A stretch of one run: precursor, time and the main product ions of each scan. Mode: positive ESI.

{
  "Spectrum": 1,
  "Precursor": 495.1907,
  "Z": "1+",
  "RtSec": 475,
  "peaks": [[439.1400, 1.00], [369.1634, 0.14]]
}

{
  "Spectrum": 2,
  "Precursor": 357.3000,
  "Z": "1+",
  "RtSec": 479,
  "peaks": [[348.8212, 0.04], [339.3417, 0.62], [329.2615, 0.05], [321.2576, 0.10], [313.0223, 0.09], [297.1001, 0.14], [275.2280, 0.32], [269.1124, 0.08], [261.2098, 0.10], [249.1876, 0.09], [247.2473, 0.09], [245.1845, 1.00], [237.0085, 0.05], [229.8930, 0.06], [228.2048, 0.06], [227.1416, 0.12], [226.1078, 0.12], [221.1164, 0.15], [209.9078, 0.05], [207.1934, 0.07], [201.1201, 0.04], [180.9965, 0.06], [175.1076, 0.06], [133.0158, 0.15], [115.0602, 0.27], [113.1509, 0.10]]
}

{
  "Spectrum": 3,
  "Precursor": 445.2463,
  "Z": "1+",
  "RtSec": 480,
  "peaks": [[443.4505, 0.08], [436.8460, 0.24], [434.0543, 0.08], [429.1215, 1.00], [428.3384, 0.21], [427.3567, 0.58], [409.0185, 0.09], [407.4514, 0.05], [403.8674, 0.12], [401.1738, 0.07], [399.6796, 0.09], [389.1758, 0.15], [388.3577, 0.10], [385.3018, 0.20], [377.4286, 0.07], [360.2098, 0.12], [357.2471, 0.13], [355.2233, 0.09], [334.0654, 0.08], [333.1612, 0.09], [327.1553, 0.06], [315.1376, 0.06], [314.3907, 0.17], [309.3124, 0.13], [301.3404, 0.10], [298.9723, 0.07], [296.0955, 0.06], [285.3169, 0.08], [284.1094, 0.06], [283.0349, 0.06], [271.0342, 0.13], [255.2690, 0.10], [249.0674, 0.08], [237.1540, 0.07], [219.1295, 0.27], [179.0436, 0.14]]
}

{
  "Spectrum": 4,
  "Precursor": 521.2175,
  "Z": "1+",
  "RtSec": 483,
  "peaks": [[512.5994, 0.07], [505.2372, 0.05], [504.2082, 0.41], [503.1167, 1.00], [485.2595, 0.17], [478.0551, 0.05], [477.0560, 0.05], [475.4943, 0.05], [465.2115, 0.11], [463.3820, 0.05], [462.1251, 0.04], [461.1320, 0.13], [460.2541, 0.10], [445.2016, 0.05], [439.0754, 0.06], [436.2140, 0.09], [435.2242, 0.08], [432.1234, 0.04], [421.9234, 0.05], [415.2157, 0.09], [403.2898, 0.11], [401.1623, 0.04], [395.1503, 0.06], [385.2491, 0.04], [381.8347, 0.07], [381.1216, 0.09], [375.0324, 0.29], [369.2282, 0.05], [340.1101, 0.05], [175.1064, 0.07]]
}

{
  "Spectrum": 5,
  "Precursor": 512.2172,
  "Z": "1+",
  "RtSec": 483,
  "peaks": [[494.3236, 0.06], [184.0729, 1.00], [104.1070, 0.31]]
}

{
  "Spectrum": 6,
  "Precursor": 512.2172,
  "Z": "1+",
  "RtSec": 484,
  "peaks": [[495.2062, 1.00], [494.3361, 0.83], [467.8305, 0.04], [402.2824, 0.09], [392.0911, 0.04], [184.0353, 0.29]]
}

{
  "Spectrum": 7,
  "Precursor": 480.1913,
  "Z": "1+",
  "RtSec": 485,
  "peaks": [[425.1391, 0.72], [424.1353, 0.27], [371.1880, 1.00], [370.1859, 0.23], [369.1800, 0.23], [315.1249, 0.57], [314.1226, 0.30], [313.1197, 0.23], [285.1146, 0.13], [284.1120, 0.13], [283.1081, 0.12], [229.0512, 0.06], [227.0469, 0.05], [195.0677, 0.05], [195.0410, 0.06], [193.0621, 0.08], [183.0300, 0.28], [182.0288, 0.29], [181.0257, 0.69], [180.0497, 0.06], [179.0460, 0.15], [175.0142, 0.06], [165.0561, 0.04], [164.0530, 0.05], [163.0513, 0.18], [147.1161, 0.05], [112.0247, 0.06], [111.0204, 0.23]]
}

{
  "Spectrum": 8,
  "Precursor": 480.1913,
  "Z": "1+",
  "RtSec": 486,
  "peaks": [[464.2028, 1.00], [463.1724, 0.09], [425.1447, 0.29], [424.1602, 0.47], [423.1336, 0.13], [371.1704, 0.05], [370.2003, 0.11]]
}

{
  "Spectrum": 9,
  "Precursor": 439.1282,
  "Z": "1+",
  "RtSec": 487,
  "peaks": [[383.0691, 0.19], [313.0814, 1.00], [283.1608, 0.07], [194.9666, 0.10]]
}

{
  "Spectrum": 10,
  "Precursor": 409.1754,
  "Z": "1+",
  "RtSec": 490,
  "peaks": [[391.4830, 0.05], [377.0904, 0.66], [354.1212, 0.14], [353.1461, 1.00], [352.1335, 0.19], [351.4314, 0.11], [349.2152, 0.06], [331.1878, 0.39], [311.3089, 0.05], [283.2105, 0.06], [239.0295, 0.05], [235.0783, 0.05]]
}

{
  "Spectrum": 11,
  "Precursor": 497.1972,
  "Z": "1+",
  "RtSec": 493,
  "peaks": [[441.1409, 1.00], [440.1808, 0.22], [371.1788, 0.15]]
}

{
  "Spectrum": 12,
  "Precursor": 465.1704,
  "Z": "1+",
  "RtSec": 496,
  "peaks": [[433.1609, 0.69], [409.0977, 1.00], [408.0966, 0.29], [387.1562, 0.49]]
}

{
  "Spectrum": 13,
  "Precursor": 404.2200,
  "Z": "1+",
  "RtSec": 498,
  "peaks": [[387.0799, 0.64], [385.1841, 0.20], [369.2566, 0.61], [358.3383, 0.61], [345.9956, 0.27], [344.2881, 0.97], [330.9874, 1.00], [329.8495, 0.67], [317.0703, 0.59], [300.9748, 0.77], [280.9120, 0.39], [258.9692, 0.84], [183.1196, 0.57]]
}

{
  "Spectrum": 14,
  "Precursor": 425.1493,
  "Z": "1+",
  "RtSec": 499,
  "peaks": [[416.2285, 0.38], [415.3994, 1.00], [412.0078, 0.05], [408.2833, 0.08], [407.1956, 0.46], [406.4700, 0.22], [397.8893, 0.13], [396.4258, 0.04], [395.0924, 0.04], [383.2740, 0.06], [381.0983, 0.16], [377.9558, 0.08], [368.1582, 0.05], [367.3064, 0.04], [366.3615, 0.13], [365.0941, 0.16], [361.7545, 0.05], [351.9315, 0.09], [342.9113, 0.07], [340.0651, 0.09], [327.0421, 0.08], [324.9738, 0.16], [312.0099, 0.08], [296.1899, 0.05], [294.3438, 0.05], [252.1227, 0.04], [217.1357, 0.08], [207.1356, 0.05], [206.0909, 0.04], [201.0526, 0.07], [193.0511, 0.05], [124.9897, 0.07]]
}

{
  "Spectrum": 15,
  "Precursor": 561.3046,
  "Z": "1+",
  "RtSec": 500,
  "peaks": [[553.0206, 0.15], [545.2592, 0.16], [544.1910, 0.51], [543.1469, 1.00], [535.1225, 0.19], [530.3634, 0.16], [527.4310, 0.07], [526.4228, 0.08], [525.2004, 0.22], [519.1381, 0.07], [518.1633, 0.15], [517.1423, 0.35], [511.9541, 0.08], [504.0238, 0.11], [503.2006, 0.15], [502.3129, 0.30], [501.1846, 0.52], [500.2986, 0.09], [487.3068, 0.21], [485.1104, 0.11], [481.2498, 0.07], [479.2408, 0.39], [476.2293, 0.23], [473.1164, 0.07], [463.3827, 0.11], [460.2825, 0.09], [441.3218, 0.16], [415.0810, 0.78], [414.0085, 0.31], [396.9797, 0.09], [387.3016, 0.31], [294.0125, 0.08], [279.6894, 0.14], [251.8036, 0.08], [174.9986, 0.39], [169.0957, 0.15]]
}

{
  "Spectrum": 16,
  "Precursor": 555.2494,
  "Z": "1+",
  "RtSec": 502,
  "peaks": [[538.2648, 0.07], [537.2213, 0.20], [512.1900, 0.05], [497.2459, 1.00], [496.4135, 0.34], [495.2460, 0.12], [492.2372, 0.07], [409.1446, 0.12], [387.0696, 0.06], [381.2079, 0.07], [267.1921, 0.04]]
}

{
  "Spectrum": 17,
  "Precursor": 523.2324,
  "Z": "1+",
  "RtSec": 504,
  "peaks": [[506.0980, 0.05], [505.0340, 1.00], [481.0681, 0.05], [479.1072, 0.09], [478.4914, 0.07], [474.8102, 0.05], [465.1072, 0.33], [463.1596, 0.26], [442.7992, 0.05], [403.0928, 0.05], [383.1703, 0.07], [377.1033, 0.10], [376.2924, 0.05], [355.0209, 0.05], [235.2398, 0.08]]
}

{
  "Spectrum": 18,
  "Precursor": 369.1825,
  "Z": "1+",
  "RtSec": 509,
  "peaks": [[351.9251, 0.04], [351.1416, 0.26], [341.3824, 0.06], [337.2397, 0.08], [333.0905, 0.05], [327.1111, 0.83], [313.2312, 0.11], [311.1469, 0.08], [310.1183, 0.06], [308.9910, 0.10], [281.0851, 0.18], [249.0748, 0.33], [242.3048, 0.09], [241.0885, 0.11], [237.1583, 0.05], [235.0056, 0.05], [180.9635, 1.00], [163.1903, 0.05], [147.1105, 0.07]]
}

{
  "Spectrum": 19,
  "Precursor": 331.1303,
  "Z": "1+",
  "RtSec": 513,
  "peaks": [[313.2369, 0.06], [275.0462, 1.00], [253.0239, 0.04], [230.9705, 0.46], [227.1156, 0.11], [181.0045, 0.08], [174.9731, 0.71], [83.0719, 0.07]]
}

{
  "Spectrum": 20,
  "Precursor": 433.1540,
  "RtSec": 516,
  "peaks": [[433.1539, 1.00], [377.0911, 0.32], [321.0286, 0.12], [320.9195, 0.04], [210.9500, 0.23], [208.9530, 0.16], [147.0206, 0.05], [117.0101, 0.12], [98.9843, 0.73]]
}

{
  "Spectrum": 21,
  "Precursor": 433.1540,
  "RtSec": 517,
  "peaks": [[377.1669, 0.55], [322.8820, 0.67], [320.8812, 1.00], [318.9350, 0.12], [210.8787, 0.08], [208.9734, 0.06]]
}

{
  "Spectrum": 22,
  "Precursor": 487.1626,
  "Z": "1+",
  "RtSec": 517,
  "peaks": [[487.4061, 0.01], [487.3747, 0.01], [487.3409, 0.01], [487.3095, 0.01], [487.2790, 0.01], [487.1614, 1.00], [487.0482, 0.01], [487.0180, 0.01], [486.9834, 0.01], [486.9539, 0.01], [486.9189, 0.01], [486.2932, 0.01], [486.1498, 0.20]]
}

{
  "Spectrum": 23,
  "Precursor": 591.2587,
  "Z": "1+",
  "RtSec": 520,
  "peaks": [[582.4628, 0.19], [576.1000, 0.11], [575.1194, 0.10], [574.3126, 0.42], [573.4620, 1.00], [572.6904, 0.45], [560.2297, 0.18], [554.7310, 0.17], [548.4336, 0.13], [547.4658, 0.15], [545.3499, 0.10], [534.2743, 0.11], [533.2588, 0.31], [532.0591, 0.12], [531.2170, 0.42], [529.8792, 0.14], [528.2419, 0.21], [524.3701, 0.24], [514.9409, 0.15], [509.2050, 0.11], [506.2234, 0.21], [497.9683, 0.11], [495.2582, 0.37], [493.2286, 0.13], [485.3029, 0.10], [463.3030, 0.09], [440.2552, 0.09], [412.2661, 0.10], [409.3013, 0.30], [387.2533, 0.16], [369.6839, 0.11], [309.3411, 0.23], [301.7406, 0.12], [183.9009, 0.17], [169.0545, 0.09], [127.0380, 0.80]]
}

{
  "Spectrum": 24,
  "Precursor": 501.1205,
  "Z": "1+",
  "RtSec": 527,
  "peaks": [[483.6773, 1.00], [482.9380, 0.63], [445.1508, 0.12], [444.0166, 0.48], [442.9425, 0.12], [438.1334, 0.08], [431.2090, 0.12], [416.0996, 0.32], [405.8581, 0.05], [366.9757, 0.24], [364.9023, 0.07], [355.1157, 0.20], [347.2279, 0.19], [339.0610, 0.06], [334.3130, 0.08], [327.1589, 0.15], [318.2747, 0.24], [189.0103, 0.07], [170.1254, 0.16]]
}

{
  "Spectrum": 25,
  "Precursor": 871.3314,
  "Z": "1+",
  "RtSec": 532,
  "peaks": [[853.1139, 0.11], [841.6333, 0.05], [835.6267, 0.04], [409.1519, 1.00]]
}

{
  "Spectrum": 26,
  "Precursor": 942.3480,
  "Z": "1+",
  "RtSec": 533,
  "peaks": [[936.9556, 0.16], [931.1400, 0.19], [928.7249, 0.14], [926.4437, 0.31], [923.5698, 0.71], [911.8973, 0.17], [910.4951, 0.41], [907.7582, 0.30], [905.7512, 0.27], [887.8212, 0.35], [885.4714, 0.27], [884.4591, 0.18], [883.7002, 0.24], [863.4032, 0.32], [858.0676, 0.13], [857.4625, 0.44], [856.5695, 1.00], [855.5942, 0.43], [845.9437, 0.14], [842.7870, 0.16], [842.0498, 0.14], [822.9246, 0.27], [806.3915, 0.20], [788.6829, 0.20], [787.1847, 0.18], [768.9762, 0.13], [768.1216, 0.19], [704.0208, 0.21], [627.9409, 0.16], [539.0875, 0.28], [505.4902, 0.14], [500.1616, 0.22], [482.2462, 0.14], [453.3368, 0.22], [451.4535, 0.13], [423.2793, 0.22]]
}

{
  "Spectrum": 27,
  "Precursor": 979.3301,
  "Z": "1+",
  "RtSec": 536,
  "peaks": [[977.6453, 0.13], [973.6251, 0.32], [969.5277, 0.22], [961.7000, 1.00], [960.6632, 0.48], [955.5312, 0.19], [952.5345, 0.21], [944.0424, 0.15], [943.1558, 0.87], [941.5898, 0.33], [935.5234, 0.18], [934.6779, 0.22], [930.0149, 0.18], [920.7494, 0.73], [919.3014, 0.27], [915.9944, 0.32], [894.3645, 0.19], [892.5623, 0.22], [847.1865, 0.34], [839.6188, 0.25], [833.3511, 0.14], [792.3729, 0.20], [788.5955, 0.25], [770.5945, 0.19], [759.5167, 0.16], [750.4320, 0.15], [733.0299, 0.26], [717.3409, 0.19], [661.5432, 0.19], [650.1899, 0.17], [627.2638, 0.19], [577.4177, 0.15], [517.3219, 0.18], [516.2272, 0.15], [468.4317, 0.15], [411.2467, 0.17]]
}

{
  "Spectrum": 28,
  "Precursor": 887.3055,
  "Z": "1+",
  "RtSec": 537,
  "peaks": [[873.2944, 0.25], [870.0471, 0.23], [869.1487, 0.95], [855.8374, 0.33], [843.6357, 0.42], [833.2096, 0.17], [831.2733, 0.21], [829.2588, 0.36], [824.6448, 0.72], [814.0375, 0.35], [813.3318, 0.24], [811.6392, 0.21], [806.3883, 0.31], [802.4580, 0.18], [800.4384, 0.37], [799.5963, 1.00], [789.5376, 0.29], [773.3589, 0.20], [771.5292, 0.27], [760.5804, 0.21], [758.1339, 0.53], [754.9485, 0.40], [742.0438, 0.54], [737.3556, 0.19], [729.3407, 0.26], [702.4910, 0.33], [701.3796, 0.31], [656.8917, 0.20], [605.5369, 0.32], [603.2097, 0.24], [575.5186, 0.19], [552.2679, 0.23], [541.2621, 0.33], [519.5021, 0.35], [516.9568, 0.26], [326.3585, 0.36]]
}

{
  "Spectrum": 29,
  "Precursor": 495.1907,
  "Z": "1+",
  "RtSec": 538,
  "peaks": [[439.1298, 1.00], [369.1683, 0.14]]
}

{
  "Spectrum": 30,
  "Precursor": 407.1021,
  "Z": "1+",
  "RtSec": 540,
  "peaks": [[352.0869, 0.05], [351.0125, 1.00]]
}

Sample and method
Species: Homo sapiens
Acquired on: LTQ Orbitrap Velos
Sample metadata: time: 36 h; extract: MPLEx chloroform/methanol, organic phase (lipids); treatment: mock infection; method: lipidomics LC-MS/MS, positive mode, C18 column, LTQ Orbitrap Velos; material: cultured lung cells, lipid extract; strain: Calu-3
Title: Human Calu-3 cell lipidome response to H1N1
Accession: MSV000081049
